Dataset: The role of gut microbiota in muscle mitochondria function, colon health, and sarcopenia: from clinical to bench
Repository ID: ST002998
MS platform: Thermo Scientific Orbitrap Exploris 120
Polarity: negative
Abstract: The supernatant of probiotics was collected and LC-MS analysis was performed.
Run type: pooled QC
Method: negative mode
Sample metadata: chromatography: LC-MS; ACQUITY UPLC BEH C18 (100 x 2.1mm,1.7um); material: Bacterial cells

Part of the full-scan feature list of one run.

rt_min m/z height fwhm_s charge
4.01 351.7 9.9e5 3 -
4.01 766.3 8.5e5 3 1
4.01 766.8 7.8e5 4 1
4.01 270.1 4.4e5 3 -
4.01 542.8 4.2e5 5 -
4.01 272.1 4.0e5 3 -
4.01 663.2 3.8e5 3 -
4.01 616.3 3.7e5 4 1
4.01 204.1 3.4e5 7 -
4.01 674.3 3.4e5 3 1
4.01 352.2 3.0e5 4 -
4.01 371.1 2.8e5 5 -
4.01 755.4 2.5e5 5 -
4.01 395.2 2.2e5 3 -
4.01 543.3 2.1e5 4 -
4.01 269.1 1.9e5 6 -
4.01 243.6 1.9e5 3 -
4.01 110.0 1.2e5 10 -
4.01 662.8 9.8e4 3 -
4.01 510.9 8.2e4 3 -
4.03 274.1 2.4e6 3 1
4.03 308.1 2.4e6 4 1
4.03 426.7 1.0e6 3 -
4.03 361.1 8.5e5 8 1
4.03 854.4 6.9e5 3 1
4.03 613.3 6.7e5 4 1
4.03 258.0 5.8e5 3 -
4.03 327.2 4.4e5 4 1
4.03 394.2 4.3e5 3 -
4.03 316.1 4.1e5 5 -
4.03 886.9 3.9e5 4 1
4.03 610.3 3.5e5 3 -
4.03 519.2 3.2e5 3 -
4.03 887.4 3.1e5 4 -
4.03 609.3 2.6e5 5 -
4.03 448.7 2.3e5 3 1
4.03 667.8 2.1e5 4 -
4.03 472.2 2.0e5 3 -
4.03 211.0 1.9e5 4 -
4.03 91.0 1.5e5 27 -
4.03 440.1 1.5e5 7 -
4.03 661.3 1.4e5 3 -
4.03 480.2 1.4e5 7 -
4.03 898.4 1.3e5 5 -
4.03 380.1 1.1e5 9 -
4.03 697.3 1.1e5 6 -
4.03 550.2 1.0e5 8 -
4.03 799.4 1.0e5 11 -
4.03 279.1 9.7e4 15 -
4.03 269.2 9.1e4 13 -
4.03 697.8 8.4e4 3 -
4.03 322.1 8.3e4 8 -
4.03 599.3 7.4e4 5 -
4.04 387.2 2.5e6 3 -
4.04 260.1 2.0e6 5 -
4.04 202.0 8.4e5 3 -
4.04 529.2 4.8e5 3 -
4.04 391.1 3.9e5 13 -
4.04 427.1 3.0e5 7 -
4.04 471.2 2.8e5 5 -
4.04 517.2 2.3e5 7 -
4.04 667.3 2.2e5 5 1
4.04 721.8 2.0e5 4 -
4.04 586.2 2.0e5 8 -
4.04 789.4 1.9e5 3 1
4.04 356.1 1.8e5 4 -
4.04 339.0 1.7e5 6 -
4.04 394.7 1.4e5 3 -
4.04 162.0 1.0e5 22 -
4.04 745.3 1.0e5 6 -
4.05 388.2 2.2e6 4 1
4.05 244.1 1.6e6 4 -
4.05 315.1 9.5e5 3 -
4.05 557.2 8.6e5 3 -
4.05 580.8 5.6e5 5 -
4.05 713.8 5.4e5 3 1
4.05 649.8 4.9e5 3 -
4.05 714.3 4.8e5 4 1
4.05 602.2 4.7e5 3 1
4.05 357.1 4.0e5 5 -
4.05 583.2 3.4e5 4 -
4.05 650.3 3.0e5 4 -
4.05 626.3 2.8e5 3 -
4.05 273.1 2.6e5 4 -
4.05 774.3 2.2e5 6 1
4.05 606.3 2.1e5 4 -
4.05 412.7 1.8e5 3 -
4.05 542.2 1.5e5 5 -
4.05 852.4 1.4e5 4 -
4.05 690.3 1.3e5 6 -
4.05 142.0 1.2e5 24 -
4.05 701.3 1.2e5 3 -
4.05 386.7 9.2e4 5 -
4.05 729.8 9.1e4 5 -
4.05 795.4 7.9e4 3 -
4.05 562.2 7.4e4 3 -
4.06 574.3 1.6e6 4 1
4.06 574.8 1.0e6 4 -
4.06 257.1 8.8e5 5 -
4.06 229.1 8.0e5 3 1
